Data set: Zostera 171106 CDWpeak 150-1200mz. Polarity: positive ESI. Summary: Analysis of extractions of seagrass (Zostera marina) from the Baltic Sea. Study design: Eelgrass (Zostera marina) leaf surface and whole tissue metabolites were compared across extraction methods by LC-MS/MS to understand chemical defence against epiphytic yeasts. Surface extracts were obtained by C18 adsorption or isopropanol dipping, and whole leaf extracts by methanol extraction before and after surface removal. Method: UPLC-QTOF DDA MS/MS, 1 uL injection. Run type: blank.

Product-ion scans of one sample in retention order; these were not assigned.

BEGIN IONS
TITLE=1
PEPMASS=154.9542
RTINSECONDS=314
153.9569 6
153.9966 7
154.0482 7
154.0995 8
154.1160 6
154.1597 15
154.9896 100
155.0654 8
155.0807 8
155.0921 8
155.1240 6
155.1449 7
END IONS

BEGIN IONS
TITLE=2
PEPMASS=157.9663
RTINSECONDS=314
157.0094 2
157.0516 1
157.0713 1
157.0841 2
157.0975 5
157.1357 1
158.0023 44
158.0954 100
158.1438 1
158.1524 3
158.1611 3
END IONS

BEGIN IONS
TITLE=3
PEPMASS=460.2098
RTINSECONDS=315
183.1373 13
199.1330 100
227.1698 9
268.1111 10
306.9100 6
340.2117 12
342.2752 7
360.7764 8
363.6888 7
380.9940 7
402.1653 7
407.2213 7
413.2140 6
421.3422 11
END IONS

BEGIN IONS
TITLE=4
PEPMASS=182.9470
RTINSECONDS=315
151.0732 74
151.0810 62
155.0082 72
178.9918 100
END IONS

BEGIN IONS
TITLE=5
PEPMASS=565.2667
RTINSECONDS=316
199.1306 10
441.8030 7
547.2626 5
547.3100 100
547.9372 4
548.3220 20
549.3336 5
END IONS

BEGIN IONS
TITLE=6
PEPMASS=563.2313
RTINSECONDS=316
285.1025 3
289.1879 4
321.0926 4
419.4409 3
441.7672 4
441.7960 5
443.7400 3
446.6891 3
547.2980 53
547.3174 100
548.2099 4
548.3104 26
548.3658 3
549.3783 4
END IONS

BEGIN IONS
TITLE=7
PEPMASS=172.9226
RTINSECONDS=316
157.1335 4
157.1456 3
158.0042 100
158.9585 3
159.1103 6
END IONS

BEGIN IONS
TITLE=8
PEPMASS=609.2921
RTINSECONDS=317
419.2305 4
511.1061 3
521.7094 3
591.2817 4
591.3401 100
592.3395 25
592.3707 7
END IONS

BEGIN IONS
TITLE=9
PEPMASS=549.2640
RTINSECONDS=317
199.1328 100
200.1386 6
END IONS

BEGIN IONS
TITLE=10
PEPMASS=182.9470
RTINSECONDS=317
150.0053 100
151.0721 75
151.0801 98
152.9884 53
156.0754 71
166.9821 51
172.0859 71
END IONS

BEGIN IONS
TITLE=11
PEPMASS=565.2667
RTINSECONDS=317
199.1330 40
363.2543 5
393.1312 6
489.2198 6
533.1235 5
547.2604 7
547.3104 100
547.3395 16
548.3092 35
548.3436 16
549.3013 5
549.3276 8
551.1643 6
559.2145 5
END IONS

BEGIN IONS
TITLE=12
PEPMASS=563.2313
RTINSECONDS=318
228.9856 7
285.1027 16
305.0822 9
334.9513 8
339.0137 13
360.1833 28
393.9443 8
431.2645 6
480.7080 16
547.2997 59
547.3237 100
547.3766 11
548.3010 14
548.3171 16
END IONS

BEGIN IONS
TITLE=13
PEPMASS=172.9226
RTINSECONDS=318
150.0407 4
153.0684 5
153.0911 4
155.9377 4
156.1341 8
157.0867 4
158.0012 100
159.0072 6
160.1651 4
END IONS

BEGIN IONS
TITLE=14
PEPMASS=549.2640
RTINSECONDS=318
155.1052 3
199.1320 100
200.1449 5
243.1537 3
243.1639 6
268.0734 4
289.2038 5
328.1652 4
350.0495 3
408.2149 3
412.6674 3
429.6741 5
437.9938 4
469.1774 4
END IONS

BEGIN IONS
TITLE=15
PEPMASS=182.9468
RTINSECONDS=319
155.0860 100
155.1097 82
165.0383 84
165.9900 89
178.9792 51
END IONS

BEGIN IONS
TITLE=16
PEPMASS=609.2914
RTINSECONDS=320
395.4016 7
417.0082 6
495.0385 5
508.1514 6
528.9433 6
571.2615 6
591.3382 100
591.3901 10
592.3377 9
592.3580 9
593.3373 11
593.3580 10
599.2069 6
609.2880 10
END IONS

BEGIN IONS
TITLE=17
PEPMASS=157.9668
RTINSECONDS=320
150.1195 100
156.0476 69
END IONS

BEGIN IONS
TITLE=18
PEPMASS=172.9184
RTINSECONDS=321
153.0878 14
154.1168 5
157.1072 5
157.9971 43
158.0049 100
158.0444 6
159.0067 9
END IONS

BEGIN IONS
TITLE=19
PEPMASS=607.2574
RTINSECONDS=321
355.0762 21
362.9400 23
367.8214 21
400.7766 27
415.0386 25
462.7587 20
510.9117 29
558.1465 29
573.1479 21
590.2533 24
591.3032 29
591.3196 100
591.3364 37
592.3405 23
END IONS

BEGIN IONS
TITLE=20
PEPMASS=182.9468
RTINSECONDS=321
150.0000 85
152.0805 64
155.0943 62
159.9680 97
165.0547 100
165.9199 62
END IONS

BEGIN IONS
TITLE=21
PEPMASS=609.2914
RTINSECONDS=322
255.2259 44
296.1620 45
348.1708 49
371.9953 35
376.9530 36
430.9608 36
469.0753 40
495.0427 41
520.0887 41
530.6714 40
541.0043 35
557.7823 36
591.3315 100
591.3499 56
END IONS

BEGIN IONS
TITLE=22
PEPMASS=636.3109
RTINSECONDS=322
199.1382 100
347.8660 26
405.9118 24
618.1418 24
END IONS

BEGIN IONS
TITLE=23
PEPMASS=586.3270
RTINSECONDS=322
154.1219 8
173.0577 9
199.1327 100
200.1323 15
337.1358 9
356.1269 7
366.1597 8
378.6936 8
381.1208 8
411.1432 12
430.8171 7
466.9674 6
488.3619 10
568.1829 7
END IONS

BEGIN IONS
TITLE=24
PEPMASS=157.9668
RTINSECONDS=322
156.1063 100
END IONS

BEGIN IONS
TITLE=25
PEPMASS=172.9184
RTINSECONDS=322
154.8748 4
155.0670 7
155.0878 4
158.0016 100
158.9542 8
159.0963 4
159.1096 9
END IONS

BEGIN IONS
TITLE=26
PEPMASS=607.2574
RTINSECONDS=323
281.0488 100
306.7049 91
322.0772 59
327.0030 70
335.2910 87
427.9991 57
444.2129 57
505.3877 57
548.3123 61
563.2972 96
591.3446 90
591.3628 82
592.1862 57
592.3287 80
END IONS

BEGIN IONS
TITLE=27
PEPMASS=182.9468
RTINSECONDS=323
155.0866 100
157.1298 48
159.9734 69
163.0781 52
165.1277 51
166.0587 52
168.0145 71
176.0784 47
END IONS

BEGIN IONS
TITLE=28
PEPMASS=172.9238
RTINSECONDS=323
153.9916 8
155.9777 8
158.0049 100
158.0364 9
158.9668 9
158.9998 8
159.0720 7
159.1051 26
159.1156 13
169.0071 10
END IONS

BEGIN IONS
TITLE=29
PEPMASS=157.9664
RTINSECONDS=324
156.9879 1
157.0089 1
157.0793 2
157.0865 3
157.1014 1
157.1234 1
157.1388 1
157.9736 1
158.0030 51
158.0358 1
158.0961 100
158.1537 10
END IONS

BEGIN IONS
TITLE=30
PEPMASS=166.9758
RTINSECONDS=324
149.9888 13
151.0313 7
153.9758 15
155.9681 45
155.9759 100
END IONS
